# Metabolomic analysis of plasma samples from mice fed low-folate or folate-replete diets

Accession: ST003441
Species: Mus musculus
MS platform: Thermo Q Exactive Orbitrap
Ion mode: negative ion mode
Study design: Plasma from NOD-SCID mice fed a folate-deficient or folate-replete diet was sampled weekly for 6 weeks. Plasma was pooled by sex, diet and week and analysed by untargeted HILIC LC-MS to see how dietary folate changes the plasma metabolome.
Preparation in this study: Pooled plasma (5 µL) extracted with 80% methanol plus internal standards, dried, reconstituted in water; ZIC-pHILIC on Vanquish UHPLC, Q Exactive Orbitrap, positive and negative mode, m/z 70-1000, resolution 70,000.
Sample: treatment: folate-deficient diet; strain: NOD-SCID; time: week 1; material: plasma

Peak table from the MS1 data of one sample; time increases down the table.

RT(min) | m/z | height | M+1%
14.33 | 121.030 | 2.6e5 | -
14.51 | 121.030 | 2.6e5 | -
14.53 | 887.313 | 8.0e4 | 71
14.53 | 381.204 | 3.7e4 | -
14.55 | 187.121 | 9.5e4 | -
14.66 | 121.030 | 2.4e5 | -
14.66 | 125.900 | 4.0e4 | -
14.74 | 78.959 | 4.9e4 | -
14.80 | 78.959 | 5.2e4 | -
14.84 | 80.965 | 2.8e5 | -
14.86 | 114.936 | 7.5e4 | -
14.88 | 94.993 | 9.0e4 | -
14.92 | 121.030 | 2.6e5 | -
14.98 | 95.980 | 1.8e5 | -
14.98 | 78.959 | 5.0e4 | -
15.00 | 117.929 | 3.7e4 | -
15.02 | 116.929 | 2.8e5 | -
15.02 | 194.940 | 1.1e5 | -
15.10 | 125.900 | 5.9e4 | -
15.21 | 90.972 | 1.4e5 | -
15.27 | 95.980 | 1.7e5 | -
15.27 | 114.933 | 4.4e4 | -
15.35 | 78.959 | 4.6e4 | -
15.41 | 114.936 | 6.1e4 | -
15.43 | 280.904 | 6.5e4 | -
15.45 | 276.932 | 8.9e4 | -
15.47 | 220.937 | 6.8e4 | -
15.53 | 145.099 | 1.2e5 | 9
15.53 | 809.261 | 7.2e4 | 70
15.59 | 358.882 | 7.0e4 | -
15.61 | 125.900 | 8.2e4 | -
15.63 | 257.925 | 5.6e4 | -
15.65 | 298.914 | 1.1e5 | -
15.71 | 118.942 | 3.9e4 | -
15.73 | 335.903 | 4.2e4 | -
15.76 | 260.874 | 2.3e5 | -
15.76 | 406.904 | 2.0e5 | -
15.76 | 310.903 | 1.3e5 | -
15.76 | 158.926 | 9.2e4 | -
15.76 | 272.884 | 7.0e4 | -
15.76 | 293.892 | 5.3e4 | -
15.78 | 195.906 | 7.4e4 | -
15.78 | 378.845 | 3.3e4 | -
15.80 | 336.899 | 1.5e5 | 28
15.80 | 282.856 | 1.0e5 | -
15.80 | 254.982 | 1.0e5 | -
15.80 | 294.889 | 3.3e4 | -
15.82 | 78.959 | 5.0e4 | -
15.82 | 396.866 | 4.0e4 | -
15.84 | 407.903 | 4.8e4 | -
15.84 | 340.841 | 4.3e4 | -
15.86 | 318.859 | 1.4e5 | -
15.86 | 484.881 | 5.3e4 | -
15.88 | 370.870 | 4.7e4 | -
15.92 | 78.959 | 4.3e4 | -
15.98 | 134.961 | 4.0e4 | -
15.98 | 135.945 | 3.5e4 | -
15.98 | 311.902 | 3.2e4 | -
16.02 | 197.959 | 4.5e4 | -
16.06 | 198.955 | 1.6e5 | -
16.08 | 80.965 | 2.6e5 | -
16.08 | 125.900 | 1.1e5 | -
16.10 | 139.007 | 1.8e5 | -
16.10 | 206.047 | 6.8e4 | -
16.10 | 286.913 | 3.9e4 | -
16.10 | 398.825 | 3.3e4 | -
16.20 | 140.072 | 3.3e4 | -
16.24 | 194.906 | 3.7e5 | -
16.26 | 398.874 | 3.2e4 | -
16.28 | 259.921 | 3.7e4 | -
16.30 | 328.926 | 1.7e5 | -
16.30 | 392.865 | 5.5e4 | -
16.32 | 467.142 | 3.2e4 | -
16.34 | 78.959 | 3.7e4 | -
16.38 | 94.993 | 1.3e5 | -
16.42 | 380.864 | 3.9e4 | -
16.51 | 114.936 | 6.0e4 | -
16.53 | 139.007 | 1.9e5 | -
16.53 | 208.935 | 7.1e4 | -
16.55 | 173.958 | 3.0e5 | 16
16.55 | 174.955 | 1.9e5 | -
16.57 | 292.892 | 2.1e5 | -
16.57 | 233.925 | 1.2e5 | -
16.57 | 234.922 | 7.3e4 | -
16.59 | 156.944 | 1.6e5 | -
16.59 | 140.966 | 5.5e4 | -
16.61 | 314.887 | 9.8e4 | -
16.65 | 156.956 | 6.7e4 | -
16.67 | 155.947 | 1.5e5 | -
16.67 | 414.847 | 4.7e4 | -
16.73 | 121.030 | 2.4e5 | -
16.85 | 265.149 | 3.4e4 | -
16.87 | 170.997 | 1.6e5 | -
16.89 | 139.007 | 1.8e5 | -
16.91 | 320.897 | 7.5e4 | -
16.93 | 114.936 | 5.5e4 | -
16.95 | 78.959 | 3.3e4 | -
16.97 | 250.948 | 1.1e5 | -
16.99 | 180.959 | 1.0e5 | -
16.99 | 436.829 | 3.3e4 | -
17.01 | 80.965 | 2.4e5 | -
17.05 | 420.856 | 3.2e4 | -
17.09 | 80.965 | 2.4e5 | -
17.15 | 121.030 | 2.5e5 | -
17.15 | 74.994 | 4.1e4 | -
17.24 | 94.993 | 1.6e5 | -
17.30 | 222.916 | 1.1e5 | -
17.30 | 234.933 | 4.0e4 | -
17.32 | 154.960 | 7.8e4 | -
17.32 | 156.952 | 3.3e4 | -
17.36 | 95.980 | 1.8e5 | -
17.36 | 254.920 | 7.4e4 | -
17.38 | 94.993 | 1.7e5 | -
17.40 | 336.869 | 4.2e4 | -
17.46 | 139.007 | 1.4e5 | -
17.48 | 172.970 | 7.3e4 | -
17.52 | 354.880 | 4.5e4 | -
17.54 | 100.986 | 2.0e5 | -
17.54 | 116.960 | 4.3e4 | -
17.54 | 194.953 | 3.4e4 | -
17.54 | 205.833 | 3.2e4 | -
17.54 | 290.030 | 3.2e4 | -
17.56 | 262.908 | 7.5e4 | -
17.58 | 376.862 | 4.8e4 | -
17.58 | 178.935 | 4.4e4 | -
17.60 | 204.914 | 1.2e5 | -
17.62 | 246.930 | 1.1e5 | 12
17.62 | 224.916 | 4.6e4 | -
17.62 | 360.889 | 3.9e4 | -
17.62 | 312.903 | 3.8e4 | -
17.64 | 310.878 | 1.1e5 | -
17.64 | 114.936 | 4.6e4 | -
17.66 | 416.843 | 9.5e4 | -
17.66 | 350.871 | 8.7e4 | -
17.66 | 377.984 | 5.8e4 | -
17.66 | 483.948 | 3.5e4 | -
17.66 | 352.895 | 3.3e4 | -
17.68 | 434.857 | 6.2e4 | -
17.68 | 540.821 | 5.8e4 | -
17.68 | 456.836 | 5.2e4 | -
17.68 | 303.903 | 4.7e4 | -
17.68 | 291.896 | 4.4e4 | -
17.68 | 373.887 | 4.2e4 | -
17.68 | 522.806 | 3.4e4 | -
17.70 | 384.877 | 1.1e5 | -
17.70 | 408.855 | 5.1e4 | -
17.70 | 640.783 | 4.7e4 | -
17.70 | 344.878 | 4.7e4 | -
17.70 | 351.891 | 4.5e4 | -
17.70 | 646.788 | 4.1e4 | -
17.70 | 409.868 | 3.8e4 | -
17.70 | 375.870 | 3.8e4 | -
17.70 | 629.787 | 3.7e4 | -
17.70 | 503.825 | 3.6e4 | -
17.70 | 397.860 | 3.4e4 | -
17.72 | 417.863 | 5.5e4 | -
17.72 | 788.741 | 4.8e4 | -
17.72 | 841.724 | 4.5e4 | -
17.72 | 580.314 | 3.7e4 | -
17.72 | 515.832 | 3.4e4 | -
17.74 | 123.902 | 3.9e5 | -
17.74 | 80.012 | 2.0e5 | -
17.74 | 125.900 | 1.3e5 | -
17.74 | 127.898 | 6.3e4 | -
17.74 | 196.867 | 4.7e4 | -
17.74 | 746.749 | 4.1e4 | -
17.74 | 450.843 | 3.5e4 | -
17.76 | 860.053 | 2.0e5 | -
17.76 | 966.018 | 6.1e4 | -
17.76 | 194.869 | 5.3e4 | -
17.76 | 124.041 | 4.9e4 | -
17.76 | 800.733 | 4.1e4 | -
17.76 | 852.717 | 4.0e4 | -
17.76 | 838.728 | 3.6e4 | -
17.78 | 895.373 | 1.5e5 | -
17.78 | 790.076 | 6.9e4 | -
17.78 | 873.718 | 6.0e4 | -
17.78 | 114.936 | 5.9e4 | -
17.78 | 895.708 | 4.9e4 | -
17.80 | 878.714 | 9.8e4 | -
17.80 | 803.073 | 6.6e4 | -
17.80 | 135.045 | 6.1e4 | -
17.82 | 223.029 | 9.7e4 | -
17.82 | 825.063 | 7.0e4 | -
17.82 | 91.639 | 6.9e4 | -
17.84 | 356.886 | 4.7e4 | -
17.86 | 122.973 | 1.8e5 | -
17.86 | 122.931 | 8.6e4 | -
17.86 | 180.971 | 5.6e4 | -
17.88 | 277.925 | 4.0e5 | -
17.88 | 171.961 | 2.7e5 | -
17.88 | 683.444 | 1.8e5 | -
17.88 | 237.933 | 1.7e5 | -
17.88 | 163.014 | 1.6e5 | -
17.88 | 124.002 | 1.1e5 | -
17.88 | 696.775 | 1.0e5 | -
17.90 | 91.639 | 2.1e5 | -
17.90 | 314.919 | 2.0e5 | -
17.90 | 633.297 | 1.7e5 | -
17.90 | 141.982 | 1.6e5 | -
17.90 | 266.930 | 1.3e5 | -
17.90 | 356.905 | 1.2e5 | -
17.90 | 94.983 | 1.2e5 | -
17.90 | 944.027 | 8.4e4 | -
17.92 | 162.966 | 3.6e5 | -
17.92 | 838.063 | 2.1e5 | -
17.92 | 789.743 | 1.2e5 | -
17.92 | 79.865 | 1.1e5 | -
17.92 | 103.414 | 1.0e5 | -
17.92 | 420.865 | 9.6e4 | -
17.92 | 180.927 | 8.3e4 | -
17.92 | 158.989 | 7.0e4 | -
17.92 | 73.978 | 5.8e4 | -
17.94 | 666.283 | 3.8e5 | -
17.94 | 802.742 | 3.5e5 | -
17.94 | 482.872 | 3.0e5 | -
17.94 | 256.927 | 2.9e5 | -
17.94 | 719.267 | 2.9e5 | -
17.94 | 182.989 | 2.7e5 | -
17.94 | 91.640 | 2.6e5 | -
17.94 | 825.232 | 2.6e5 | -
17.94 | 548.830 | 2.5e5 | -
17.94 | 162.951 | 2.2e5 | -
17.94 | 792.245 | 2.1e5 | -
17.94 | 580.314 | 2.0e5 | 102
17.94 | 162.907 | 1.8e5 | -
17.94 | 454.353 | 1.8e5 | -
17.94 | 164.978 | 1.7e5 | -
17.94 | 983.678 | 1.6e5 | -
17.94 | 468.856 | 1.5e5 | -
17.94 | 100.002 | 1.4e5 | -
17.94 | 803.407 | 1.3e5 | -
17.94 | 372.895 | 1.1e5 | -
17.94 | 100.219 | 8.1e4 | -
17.94 | 99.006 | 8.1e4 | -
17.94 | 73.728 | 6.9e4 | -
17.94 | 262.908 | 6.7e4 | -
17.95 | 897.710 | 4.0e5 | -
17.95 | 754.088 | 3.9e5 | -
17.95 | 970.689 | 3.7e5 | -
17.95 | 480.854 | 3.0e5 | -
17.95 | 80.965 | 3.0e5 | -
17.95 | 190.955 | 2.9e5 | -
17.95 | 560.318 | 2.5e5 | 67
17.95 | 772.250 | 2.3e5 | 74
17.95 | 739.262 | 2.2e5 | 54
17.95 | 296.920 | 1.9e5 | -
17.95 | 362.892 | 1.6e5 | -
17.95 | 522.864 | 1.6e5 | -
17.95 | 838.397 | 1.4e5 | -
17.95 | 692.786 | 1.1e5 | -
17.95 | 306.922 | 9.6e4 | -
17.95 | 83.726 | 8.9e4 | -
17.97 | 758.759 | 4.1e5 | -
17.97 | 686.281 | 2.6e5 | 42
17.97 | 156.955 | 1.6e5 | -
17.97 | 183.984 | 9.4e4 | -
17.97 | 103.413 | 8.8e4 | -
17.99 | 121.030 | 3.6e5 | -
17.99 | 295.406 | 3.5e5 | -
17.99 | 334.876 | 3.3e5 | -
17.99 | 400.842 | 2.9e5 | -
17.99 | 400.847 | 2.7e5 | -
17.99 | 294.887 | 2.6e5 | -
17.99 | 613.302 | 2.4e5 | -
17.99 | 845.230 | 1.9e5 | -
17.99 | 654.792 | 1.8e5 | -
17.99 | 229.024 | 1.7e5 | -
17.99 | 792.747 | 1.5e5 | -
17.99 | 142.983 | 1.5e5 | -
17.99 | 402.885 | 1.4e5 | -
17.99 | 185.977 | 1.4e5 | -
17.99 | 440.830 | 1.3e5 | -
17.99 | 898.211 | 1.3e5 | -
17.99 | 102.990 | 8.2e4 | -
17.99 | 401.081 | 6.3e4 | -
17.99 | 76.200 | 5.5e4 | -
18.01 | 547.829 | 3.7e5 | -
18.01 | 134.973 | 3.2e5 | -
18.01 | 789.410 | 2.7e5 | -
18.01 | 767.419 | 2.5e5 | -
18.01 | 950.693 | 2.3e5 | -
18.01 | 878.215 | 1.5e5 | 69
18.01 | 315.402 | 1.5e5 | -
18.01 | 760.759 | 1.5e5 | -
18.01 | 82.973 | 1.4e5 | -
18.01 | 648.120 | 1.4e5 | -
18.01 | 168.962 | 1.1e5 | -
18.01 | 123.004 | 1.1e5 | -
18.01 | 188.956 | 8.5e4 | -
18.01 | 328.880 | 7.1e4 | -
18.03 | 188.933 | 2.6e5 | -
18.03 | 303.910 | 1.9e5 | -
18.03 | 732.095 | 1.8e5 | -
18.03 | 389.878 | 1.4e5 | -
18.03 | 79.865 | 1.0e5 | -
18.03 | 100.987 | 9.3e4 | -
18.05 | 343.897 | 1.6e5 | -
18.05 | 162.984 | 7.7e4 | -
18.05 | 838.730 | 7.4e4 | -
18.07 | 122.973 | 1.8e5 | -
18.07 | 122.964 | 1.8e5 | -
18.07 | 101.989 | 1.0e5 | -
18.09 | 877.714 | 3.7e5 | -
18.09 | 239.060 | 7.5e4 | -
18.09 | 180.971 | 7.1e4 | -
18.11 | 873.383 | 2.3e5 | -
18.11 | 222.916 | 7.0e4 | -
18.11 | 93.019 | 3.5e4 | -
18.13 | 223.029 | 1.1e5 | -
18.15 | 134.986 | 5.5e4 | -
18.17 | 819.405 | 1.0e5 | -
18.17 | 156.944 | 8.8e4 | -
18.17 | 922.707 | 5.5e4 | -
18.19 | 286.917 | 1.6e5 | -
18.19 | 836.742 | 1.0e5 | -
18.19 | 571.826 | 9.1e4 | -
18.19 | 868.058 | 7.0e4 | -
18.19 | 633.797 | 5.4e4 | -
18.19 | 140.966 | 4.1e4 | -
18.19 | 423.887 | 3.8e4 | -
18.21 | 359.896 | 3.3e5 | -
18.21 | 604.811 | 1.4e5 | -
18.21 | 730.774 | 1.4e5 | -
18.21 | 783.758 | 1.3e5 | 21
18.21 | 816.742 | 1.0e5 | -
18.21 | 797.414 | 8.9e4 | -
18.21 | 115.040 | 8.1e4 | -
18.21 | 869.727 | 7.0e4 | -
18.21 | 383.894 | 6.9e4 | -
18.21 | 784.083 | 6.7e4 | -
18.21 | 854.727 | 6.3e4 | -
18.21 | 762.093 | 6.3e4 | -
18.21 | 748.763 | 5.7e4 | -
18.21 | 713.440 | 4.7e4 | -
18.21 | 852.716 | 4.5e4 | -
18.23 | 424.888 | 4.2e5 | -
18.23 | 392.882 | 3.2e5 | -
18.23 | 339.900 | 3.1e5 | -
18.23 | 490.859 | 2.5e5 | -
18.23 | 551.828 | 1.8e5 | -
18.23 | 710.778 | 1.3e5 | -
18.23 | 624.809 | 1.2e5 | -
18.23 | 657.794 | 1.2e5 | -
18.23 | 677.793 | 1.2e5 | -
18.23 | 763.762 | 1.1e5 | -
18.23 | 317.922 | 8.8e4 | -
18.23 | 755.775 | 7.8e4 | -
18.23 | 186.979 | 7.3e4 | -
18.23 | 889.722 | 7.1e4 | -
18.23 | 799.730 | 6.3e4 | -
18.23 | 862.735 | 5.8e4 | -
18.23 | 778.759 | 5.8e4 | -
18.23 | 510.856 | 5.5e4 | -
18.23 | 898.053 | 4.7e4 | -
18.23 | 693.766 | 4.7e4 | -
18.23 | 827.411 | 3.7e4 | -
18.23 | 339.399 | 3.7e4 | -
18.24 | 116.960 | 3.3e5 | -
18.24 | 808.757 | 2.6e5 | -
18.24 | 596.824 | 2.4e5 | -
18.24 | 211.958 | 1.9e5 | -
18.24 | 914.722 | 1.5e5 | -
18.24 | 530.852 | 1.5e5 | -
18.24 | 702.792 | 1.2e5 | -
18.24 | 125.900 | 9.7e4 | -
18.24 | 722.788 | 8.4e4 | -
18.24 | 828.751 | 6.6e4 | -
18.24 | 775.770 | 6.6e4 | -
18.24 | 620.787 | 5.9e4 | -
18.24 | 588.837 | 5.8e4 | -
18.24 | 792.090 | 5.1e4 | -
18.24 | 172.966 | 4.9e4 | -
18.24 | 393.383 | 3.9e4 | -
18.24 | 881.736 | 3.8e4 | -
18.24 | 251.950 | 3.7e4 | -
18.26 | 296.941 | 1.7e5 | -
18.26 | 355.874 | 9.9e4 | -
18.26 | 543.841 | 9.4e4 | -
18.26 | 669.803 | 9.0e4 | -
18.26 | 649.808 | 7.5e4 | -
18.26 | 616.822 | 7.0e4 | -
18.26 | 114.936 | 6.7e4 | -
18.26 | 375.870 | 5.9e4 | -
18.26 | 563.839 | 5.8e4 | -
18.26 | 206.047 | 5.3e4 | -
18.26 | 194.906 | 5.0e4 | -
18.26 | 746.749 | 4.7e4 | -
18.26 | 820.767 | 4.7e4 | -
18.26 | 779.735 | 4.2e4 | -
18.26 | 640.782 | 4.2e4 | -
18.26 | 445.864 | 4.0e4 | -
18.26 | 437.877 | 3.6e4 | -
18.28 | 456.835 | 2.1e5 | -
18.28 | 351.909 | 1.4e5 | -
18.28 | 236.977 | 1.4e5 | -
18.28 | 792.784 | 1.2e5 | -
18.28 | 408.856 | 1.2e5 | -
18.28 | 580.851 | 1.1e5 | -
18.28 | 331.913 | 1.1e5 | -
